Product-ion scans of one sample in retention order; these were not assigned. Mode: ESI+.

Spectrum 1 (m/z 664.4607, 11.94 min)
Mass | Int. (%)
:-: | :-:
109.1030 | 1
239.2451 | 2
283.2144 | 1
283.2693 | 43
284.2765 | 9
285.2782 | 1
365.1164 | 3
379.2932 | 1
657.4710 | 1
661.5527 | 4
662.5552 | 2
664.4632 | 100

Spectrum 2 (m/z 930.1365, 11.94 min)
Mass | Int. (%)
:-: | :-:
89.0604 | 1
109.1053 | 1
133.0890 | 2
177.1142 | 1
239.2406 | 1
267.2719 | 1
283.2702 | 23
284.2737 | 5
285.2784 | 1
305.1679 | 1
311.3018 | 24
312.3055 | 6
313.3078 | 1
331.1819 | 1
349.1933 | 1
393.2245 | 1
437.2463 | 1
455.3486 | 1
481.2749 | 1
525.2998 | 1
719.5148 | 1
907.6143 | 1
919.1476 | 1
927.1603 | 2
927.6548 | 3
928.1556 | 2
930.1359 | 100

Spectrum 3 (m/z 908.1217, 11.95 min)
Mass | Int. (%)
:-: | :-:
133.0886 | 2
177.1167 | 1
243.1271 | 1
283.2705 | 25
284.2727 | 7
285.2733 | 1
311.3026 | 24
312.3058 | 7
313.3025 | 1
393.2233 | 1
481.2779 | 1
525.2935 | 1
569.3312 | 1
897.1339 | 1
905.1443 | 2
905.6456 | 3
906.1429 | 2
908.1224 | 100

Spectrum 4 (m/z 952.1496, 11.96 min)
Mass | Int. (%)
:-: | :-:
89.0614 | 2
133.0875 | 3
177.1163 | 1
267.2764 | 1
283.2698 | 27
284.2730 | 7
287.1566 | 1
305.1630 | 1
307.2757 | 1
311.3022 | 29
312.3058 | 7
313.3064 | 1
349.1922 | 1
393.2178 | 1
437.2462 | 1
481.2720 | 2
499.3770 | 1
525.3007 | 2
569.3289 | 1
885.6079 | 1
886.1060 | 1
886.6139 | 1
940.6584 | 1
941.1587 | 1
949.1705 | 3
949.6670 | 3
950.1695 | 2
952.1493 | 100

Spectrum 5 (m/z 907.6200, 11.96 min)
Mass | Int. (%)
:-: | :-:
89.0611 | 1
133.0888 | 2
177.1151 | 1
239.2431 | 1
261.1406 | 1
267.2765 | 1
283.2704 | 26
284.2727 | 5
285.2775 | 1
305.1654 | 1
311.3011 | 27
312.3055 | 6
313.3105 | 1
349.1898 | 1
393.2240 | 1
437.2494 | 1
481.2739 | 1
483.3759 | 1
525.3035 | 1
527.4067 | 1
543.3914 | 1
675.4789 | 1
896.6270 | 1
897.1303 | 1
905.1400 | 2
905.6419 | 2
907.6199 | 100

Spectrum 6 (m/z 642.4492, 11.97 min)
Mass | Int. (%)
:-: | :-:
239.2428 | 1
283.2178 | 1
283.2697 | 37
284.2735 | 7
285.2778 | 2
311.3041 | 1
639.4297 | 1
642.4481 | 100

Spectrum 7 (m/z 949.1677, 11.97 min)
Mass | Int. (%)
:-: | :-:
89.0605 | 3
133.0900 | 10
177.1152 | 4
239.2437 | 3
283.2700 | 98
284.2737 | 19
285.2754 | 2
305.1659 | 2
311.3027 | 100
312.3053 | 20
313.3097 | 2
375.2113 | 2
437.2497 | 3
481.2764 | 4
499.3751 | 3
525.2974 | 3
527.4038 | 2
631.4504 | 2
863.5951 | 3
864.0947 | 3
885.6075 | 3
886.1085 | 2
940.6563 | 3
941.1614 | 3
941.6636 | 2
949.1696 | 9

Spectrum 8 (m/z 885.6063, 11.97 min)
Mass | Int. (%)
:-: | :-:
89.0618 | 1
133.0872 | 2
239.2447 | 1
267.2757 | 1
283.2694 | 28
284.2724 | 6
311.3021 | 31
312.3051 | 7
313.3051 | 1
349.1920 | 1
393.2191 | 1
437.2454 | 1
481.2744 | 2
569.3309 | 1
875.1155 | 1
883.1338 | 2
883.6301 | 2
885.6069 | 100

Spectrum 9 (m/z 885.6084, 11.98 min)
Mass | Int. (%)
:-: | :-:
89.0613 | 1
109.1033 | 1
133.0891 | 3
177.1143 | 1
239.2421 | 1
267.2741 | 1
283.2704 | 27
284.2744 | 6
285.2781 | 1
287.1599 | 1
311.3025 | 29
312.3060 | 6
313.3087 | 1
349.1926 | 1
393.2200 | 1
437.2453 | 1
481.2761 | 1
525.3038 | 1
527.4045 | 1
675.4786 | 1
703.5160 | 1
874.6171 | 1
883.1271 | 1
883.6247 | 2
885.6070 | 100

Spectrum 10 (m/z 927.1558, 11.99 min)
Mass | Int. (%)
:-: | :-:
89.0624 | 5
133.0879 | 11
177.1160 | 4
239.2453 | 3
243.1294 | 2
267.2713 | 3
283.2701 | 98
284.2741 | 20
285.2764 | 2
311.3024 | 100
312.3055 | 22
313.3094 | 3
331.1846 | 2
349.1902 | 2
393.2206 | 3
437.2477 | 3
481.2745 | 5
525.3033 | 3
569.3265 | 2
863.5944 | 3
927.1547 | 7

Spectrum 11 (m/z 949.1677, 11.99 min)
Mass | Int. (%)
:-: | :-:
89.0612 | 4
133.0879 | 12
177.1164 | 4
239.2442 | 3
283.2703 | 93
284.2733 | 20
285.2792 | 4
287.1542 | 2
305.1615 | 3
311.3030 | 100
312.3053 | 23
313.3103 | 2
349.1930 | 2
393.2224 | 2
437.2478 | 5
481.2776 | 2
525.2986 | 5
543.3994 | 3
569.3311 | 4
615.4601 | 2
863.5945 | 4
864.0939 | 3
864.5992 | 3
885.6110 | 4
886.1044 | 3
908.1261 | 2
941.1627 | 3
949.1719 | 8

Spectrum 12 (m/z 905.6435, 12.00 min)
Mass | Int. (%)
:-: | :-:
89.0610 | 3
133.0888 | 10
177.1150 | 4
239.2443 | 3
267.2748 | 4
283.2708 | 93
284.2745 | 19
311.3024 | 100
312.3053 | 21
393.2207 | 2
437.2466 | 3
481.2736 | 4
525.3021 | 3
896.6394 | 2
897.1224 | 2
905.6443 | 6

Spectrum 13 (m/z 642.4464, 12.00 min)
Mass | Int. (%)
:-: | :-:
283.2717 | 44
284.2753 | 8
639.4332 | 4
642.4507 | 100

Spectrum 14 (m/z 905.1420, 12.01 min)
Mass | Int. (%)
:-: | :-:
89.0615 | 4
133.0878 | 8
177.1152 | 5
239.2425 | 3
283.2699 | 100
284.2737 | 20
305.1653 | 2
311.3022 | 98
312.3055 | 21
313.3088 | 3
331.1848 | 2
393.2200 | 2
437.2464 | 4
481.2750 | 4
499.3740 | 2
525.2981 | 3
896.6240 | 2
897.1327 | 2
905.1412 | 6

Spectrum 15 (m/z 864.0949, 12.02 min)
Mass | Int. (%)
:-: | :-:
89.0611 | 1
133.0880 | 2
239.2437 | 1
261.1362 | 1
267.2747 | 1
283.2702 | 29
284.2740 | 6
285.2761 | 1
305.1650 | 1
311.3026 | 30
312.3065 | 7
313.3104 | 1
437.2486 | 1
481.2729 | 1
499.3741 | 1
587.4336 | 1
853.1002 | 1
861.1203 | 1
861.6163 | 2
862.1124 | 1
864.0945 | 100

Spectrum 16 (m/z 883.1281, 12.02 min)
Mass | Int. (%)
:-: | :-:
89.0611 | 5
133.0895 | 7
177.1155 | 3
239.2437 | 3
261.1366 | 3
267.2754 | 2
283.2701 | 92
284.2729 | 23
285.2794 | 3
311.3028 | 100
312.3057 | 20
313.3093 | 2
437.2474 | 3
481.2736 | 4
875.1105 | 2
883.1270 | 4

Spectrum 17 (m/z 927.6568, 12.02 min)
Mass | Int. (%)
:-: | :-:
89.0620 | 5
133.0879 | 10
177.1163 | 5
221.1441 | 2
239.2438 | 3
267.2741 | 2
283.2702 | 94
284.2737 | 19
285.2790 | 2
305.1665 | 2
311.3022 | 100
312.3055 | 20
313.3105 | 2
349.1923 | 2
375.2095 | 2
393.2207 | 3
437.2476 | 3
481.2737 | 5
499.3728 | 2
525.3019 | 5
543.4056 | 2
569.3277 | 3
571.4363 | 2
587.4279 | 2
885.6038 | 2
927.6602 | 6

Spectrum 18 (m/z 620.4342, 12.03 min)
Mass | Int. (%)
:-: | :-:
283.2661 | 16
415.9885 | 4
478.0011 | 5
540.0226 | 15
558.0253 | 4
620.4329 | 100

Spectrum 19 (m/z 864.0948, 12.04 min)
Mass | Int. (%)
:-: | :-:
89.0614 | 1
95.0873 | 1
133.0881 | 2
177.1184 | 1
239.2426 | 1
267.2716 | 1
283.2701 | 28
284.2736 | 7
285.2778 | 1
305.1647 | 1
311.3020 | 31
312.3056 | 7
313.3074 | 1
349.1913 | 1
393.2175 | 1
437.2445 | 1
481.2709 | 1
499.3740 | 1
852.5988 | 1
861.1138 | 1
861.6121 | 2
864.0943 | 100

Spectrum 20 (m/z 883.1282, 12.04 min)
Mass | Int. (%)
:-: | :-:
89.0610 | 4
109.1022 | 2
133.0876 | 9
177.1165 | 4
239.2440 | 5
261.1357 | 3
267.2766 | 2
283.2705 | 100
284.2726 | 21
285.2780 | 3
311.3024 | 99
312.3066 | 25
313.3066 | 3
331.1845 | 3
349.1906 | 2
393.2195 | 3
437.2484 | 2
481.2763 | 3
499.3751 | 2
525.3051 | 3
874.6205 | 2
875.1130 | 2
883.1348 | 5

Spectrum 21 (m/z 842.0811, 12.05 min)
Mass | Int. (%)
:-: | :-:
95.0864 | 1
133.0880 | 2
217.1096 | 1
239.2452 | 1
261.1351 | 1
267.2748 | 1
280.2724 | 1
283.2697 | 28
284.2730 | 8
285.2763 | 1
305.1653 | 1
311.3021 | 30
312.3068 | 6
313.3096 | 1
349.1889 | 1
393.2206 | 1
437.2477 | 1
455.3439 | 1
481.2760 | 1
483.3790 | 1
664.6415 | 2
665.6417 | 1
682.6594 | 1
831.0910 | 1
839.0978 | 1
839.6021 | 1
840.1053 | 1
842.0812 | 100

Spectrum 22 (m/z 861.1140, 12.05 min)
Mass | Int. (%)
:-: | :-:
89.0612 | 3
133.0898 | 7
177.1154 | 4
239.2419 | 2
267.2759 | 3
283.2705 | 96
284.2737 | 17
285.2740 | 3
287.1555 | 3
311.3024 | 100
312.3048 | 20
313.3065 | 3
349.1943 | 2
393.2166 | 3
437.2465 | 4
481.2737 | 3
525.3032 | 2
861.1143 | 3

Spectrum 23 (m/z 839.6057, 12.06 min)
Mass | Int. (%)
:-: | :-:
89.0587 | 2
95.0878 | 2
109.1028 | 2
123.1197 | 3
133.0887 | 6
177.1174 | 3
239.2390 | 3
267.2762 | 5
283.2699 | 100
284.2726 | 16
285.2732 | 2
311.3023 | 98
312.3056 | 22
313.3084 | 2
393.2219 | 3
481.2737 | 2
664.6490 | 3

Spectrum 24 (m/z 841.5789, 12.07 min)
Mass | Int. (%)
:-: | :-:
89.0617 | 1
133.0881 | 2
217.1124 | 1
239.2412 | 1
267.2766 | 1
280.2725 | 1
283.2691 | 29
284.2735 | 6
285.2738 | 1
305.1627 | 1
311.3020 | 28
312.3059 | 7
313.3070 | 1
349.1956 | 1
393.2188 | 1
437.2465 | 1
481.2746 | 1
527.4086 | 1
664.6434 | 2
665.6422 | 1
682.6484 | 1
839.0984 | 1
839.6019 | 1
841.5795 | 100

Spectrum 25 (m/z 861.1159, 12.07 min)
Mass | Int. (%)
:-: | :-:
89.0604 | 5
133.0884 | 10
177.1160 | 4
239.2430 | 3
267.2745 | 3
283.2694 | 100
284.2731 | 21
285.2778 | 3
305.1610 | 2
311.3018 | 97
312.3049 | 26
313.3081 | 3
349.1924 | 2
393.2167 | 3
437.2437 | 4
481.2735 | 2
525.3042 | 4
675.4746 | 2
852.6031 | 3
861.1091 | 3

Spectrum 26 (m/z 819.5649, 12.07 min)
Mass | Int. (%)
:-: | :-:
89.0622 | 1
109.1036 | 1
111.1180 | 1
123.1190 | 1
133.0900 | 1
137.1365 | 1
177.1159 | 1
217.1085 | 1
239.2399 | 1
267.2755 | 1
283.2699 | 26
284.2729 | 6
285.2763 | 1
305.1644 | 1
311.3012 | 26
312.3042 | 5
313.3137 | 1
349.1929 | 1
393.2158 | 1
437.2466 | 1
455.3468 | 1
483.3783 | 1
499.3694 | 1
785.4338 | 1
808.5645 | 1
817.1045 | 1
817.5831 | 1
819.5639 | 100

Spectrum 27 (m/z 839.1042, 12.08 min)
Mass | Int. (%)
:-: | :-:
89.0606 | 3
95.0868 | 2
133.0868 | 8
177.1139 | 3
239.2435 | 6
261.1393 | 2
267.2764 | 2
283.2695 | 100
284.2744 | 18
285.2778 | 3
311.3022 | 99
312.3065 | 23
331.1846 | 2
349.1893 | 2
437.2445 | 4
481.2685 | 3
527.4059 | 2
839.1036 | 3

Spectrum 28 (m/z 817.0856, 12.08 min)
Mass | Int. (%)
:-: | :-:
89.0621 | 2
109.1031 | 4
133.0892 | 11
177.1130 | 3
184.0773 | 2
239.2408 | 5
267.2786 | 2
283.2694 | 100
284.2726 | 22
285.2826 | 4
311.3025 | 100
312.3057 | 23
349.1922 | 3
375.2132 | 2
437.2482 | 5
675.4865 | 2
719.5131 | 2
809.0807 | 2

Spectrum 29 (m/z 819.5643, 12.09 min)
Mass | Int. (%)
:-: | :-:
95.0851 | 1
97.1022 | 1
109.1027 | 1
133.0875 | 1
137.1343 | 1
155.0748 | 1
177.1160 | 1
217.1076 | 1
239.2419 | 1
243.1298 | 1
261.1358 | 1
267.2723 | 1
283.2695 | 25
284.2715 | 6
305.1615 | 1
311.2459 | 1
311.3012 | 24
312.3050 | 7
313.3078 | 1
393.2209 | 1
437.2390 | 1
697.3865 | 1
809.0764 | 1
817.0857 | 1
817.5940 | 1
819.5635 | 100

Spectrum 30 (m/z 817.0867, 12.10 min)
Mass | Int. (%)
:-: | :-:
85.1017 | 4
89.0624 | 4
95.0898 | 3
109.1036 | 3
123.1189 | 2
133.0888 | 8
177.1149 | 3
239.2429 | 3
261.1347 | 3
267.2726 | 3
283.2701 | 100
284.2728 | 22
287.1530 | 3
305.1587 | 2
311.3016 | 91
312.3063 | 21
313.3077 | 4
331.1840 | 2
393.2201 | 3
437.2476 | 2
481.2710 | 3
483.3831 | 2
527.3982 | 2
659.4886 | 2
817.0953 | 2

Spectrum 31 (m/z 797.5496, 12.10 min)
Mass | Int. (%)
:-: | :-:
95.0864 | 1
133.0870 | 1
155.0764 | 1
239.2408 | 2
267.2733 | 1
283.2700 | 22
284.2730 | 5
285.2765 | 1
311.3027 | 25
312.3025 | 6
313.3078 | 1
349.1938 | 1
393.2132 | 1
437.2482 | 1
481.2798 | 1
659.4869 | 1
797.5500 | 100

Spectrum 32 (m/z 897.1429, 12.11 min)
Mass | Int. (%)
:-: | :-:
87.0462 | 6
89.0634 | 6
133.0879 | 10
177.1126 | 6
199.0997 | 4
283.2697 | 93
284.2743 | 9
307.2721 | 7
309.2869 | 25
310.2881 | 6
311.3020 | 100
312.3053 | 19
313.3134 | 8
507.2868 | 6
819.5632 | 18
820.0540 | 14
841.5770 | 10
842.0933 | 14
863.5921 | 74
864.0944 | 100
864.5926 | 61
865.0945 | 22
865.5909 | 9
893.5941 | 83
894.0944 | 68
894.6000 | 39
895.1008 | 24
895.5965 | 11

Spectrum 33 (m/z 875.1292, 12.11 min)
Mass | Int. (%)
:-: | :-:
89.0616 | 7
132.1057 | 4
133.0889 | 13
177.1152 | 8
283.2687 | 95
284.2752 | 17
309.2858 | 11
311.3029 | 100
312.3022 | 19
313.3154 | 5
331.1849 | 8
797.5613 | 7
819.5444 | 5
820.0544 | 9
841.5795 | 59
842.0827 | 71
842.5791 | 49
843.0798 | 12
843.5851 | 7
871.5741 | 41
872.0792 | 47
872.5824 | 34
873.0876 | 14
873.5976 | 7

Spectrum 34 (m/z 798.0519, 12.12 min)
Mass | Int. (%)
:-: | :-:
85.1016 | 1
89.0595 | 1
95.0885 | 2
97.0996 | 1
133.0879 | 1
177.1130 | 1
239.2421 | 2
267.2779 | 1
283.2701 | 26
284.2727 | 7
285.2796 | 1
311.3013 | 27
312.3044 | 7
313.3021 | 1
411.3254 | 1
440.3592 | 1
798.0496 | 100

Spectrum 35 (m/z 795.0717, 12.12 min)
Mass | Int. (%)
:-: | :-:
89.0616 | 2
133.0873 | 7
177.1140 | 3
267.2726 | 4
283.2691 | 100
284.2723 | 20
285.2847 | 3
287.1495 | 4
311.2492 | 3
311.3008 | 97
312.3055 | 25
349.1930 | 2
393.2241 | 3
437.2465 | 3
571.4270 | 2
741.4070 | 2
795.0778 | 2

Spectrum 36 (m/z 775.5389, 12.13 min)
Mass | Int. (%)
:-: | :-:
239.2430 | 3
283.2680 | 29
284.2700 | 5
311.3004 | 27
312.3046 | 7
481.2735 | 1
641.5222 | 5
642.5308 | 2
775.5346 | 100

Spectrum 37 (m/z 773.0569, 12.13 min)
Mass | Int. (%)
:-: | :-:
133.0887 | 7
283.2687 | 100
284.2728 | 19
311.3008 | 74
312.3054 | 18
641.5278 | 7

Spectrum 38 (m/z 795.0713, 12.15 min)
Mass | Int. (%)
:-: | :-:
89.0639 | 2
95.0885 | 4
99.1191 | 2
111.0486 | 3
131.0724 | 3
133.0871 | 6
175.1011 | 2
239.2426 | 6
267.2732 | 6
283.2693 | 100
284.2721 | 21
285.2726 | 2
311.3020 | 100
312.3040 | 20
313.3053 | 3
437.2416 | 3
455.3469 | 3

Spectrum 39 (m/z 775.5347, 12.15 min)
Mass | Int. (%)
:-: | :-:
133.0878 | 1
239.2428 | 2
267.2744 | 2
283.2690 | 23
284.2726 | 6
285.2766 | 1
311.3006 | 26
312.3038 | 5
313.3127 | 1
349.1887 | 1
437.2445 | 1
641.5353 | 2
775.5352 | 100

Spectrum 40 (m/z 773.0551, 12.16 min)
Mass | Int. (%)
:-: | :-:
87.0478 | 4
133.0856 | 8
155.0737 | 7
239.2426 | 5
267.2733 | 5
283.2695 | 100
284.2736 | 16
311.2556 | 6
311.3022 | 88
312.3078 | 27

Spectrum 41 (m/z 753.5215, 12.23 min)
Mass | Int. (%)
:-: | :-:
239.2328 | 3
283.2694 | 21
284.2690 | 3
311.2988 | 22
312.3078 | 5
393.2167 | 3
753.5229 | 100

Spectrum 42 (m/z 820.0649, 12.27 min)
Mass | Int. (%)
:-: | :-:
133.0892 | 3
239.2414 | 2
261.1395 | 2
283.2684 | 19
284.2736 | 5
287.1418 | 2
311.3022 | 22
312.3024 | 6
437.2392 | 2
456.3517 | 2
481.2741 | 2
525.3018 | 1
571.4321 | 1
818.5536 | 3
820.0641 | 100

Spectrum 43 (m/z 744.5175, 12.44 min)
Mass | Int. (%)
:-: | :-:
283.2684 | 29
284.2729 | 7
311.3012 | 35
312.3028 | 7
313.3008 | 3
742.0363 | 2
742.5493 | 4
744.5132 | 100

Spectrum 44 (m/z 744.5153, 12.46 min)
Mass | Int. (%)
:-: | :-:
283.2669 | 33
284.2728 | 8
311.3003 | 42
312.3011 | 11
742.0303 | 2
742.5347 | 3
744.5163 | 100

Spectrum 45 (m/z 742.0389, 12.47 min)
Mass | Int. (%)
:-: | :-:
283.2686 | 100
284.2689 | 25
311.3000 | 100
312.3015 | 17
739.5316 | 12
740.0266 | 7
740.5363 | 9

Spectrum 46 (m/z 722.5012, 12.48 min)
Mass | Int. (%)
:-: | :-:
283.2708 | 23
284.2719 | 4
311.3012 | 35
312.3069 | 7
719.5015 | 4
720.0197 | 3
722.5025 | 100

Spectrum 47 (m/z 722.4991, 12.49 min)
Mass | Int. (%)
:-: | :-:
283.2681 | 26
284.2681 | 5
311.2991 | 28
312.3049 | 7
722.4999 | 100

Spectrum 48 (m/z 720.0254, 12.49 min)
Mass | Int. (%)
:-: | :-:
283.2682 | 100
284.2719 | 22
311.2999 | 97
312.3017 | 18
717.5102 | 8
718.0125 | 5

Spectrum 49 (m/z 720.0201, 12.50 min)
Mass | Int. (%)
:-: | :-:
283.2666 | 99
284.2707 | 23
311.2989 | 100
312.3067 | 25

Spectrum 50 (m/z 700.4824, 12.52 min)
Mass | Int. (%)
:-: | :-:
283.2645 | 14
284.2732 | 5
311.3002 | 23
312.3048 | 5
700.4858 | 100

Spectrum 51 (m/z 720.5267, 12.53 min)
Mass | Int. (%)
:-: | :-:
283.2690 | 96
284.2677 | 19
311.3001 | 100
312.3028 | 35

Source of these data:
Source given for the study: food metagenome
Instrument: maXis
Method: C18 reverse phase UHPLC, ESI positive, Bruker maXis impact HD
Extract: ethanol-water (19:1)
Setting: solid material, frozen
Material: Chocolate_syrup_thin_type
Food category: food_source_plant
Data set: GFOP - Food - Beverage - Data set 1
Tags: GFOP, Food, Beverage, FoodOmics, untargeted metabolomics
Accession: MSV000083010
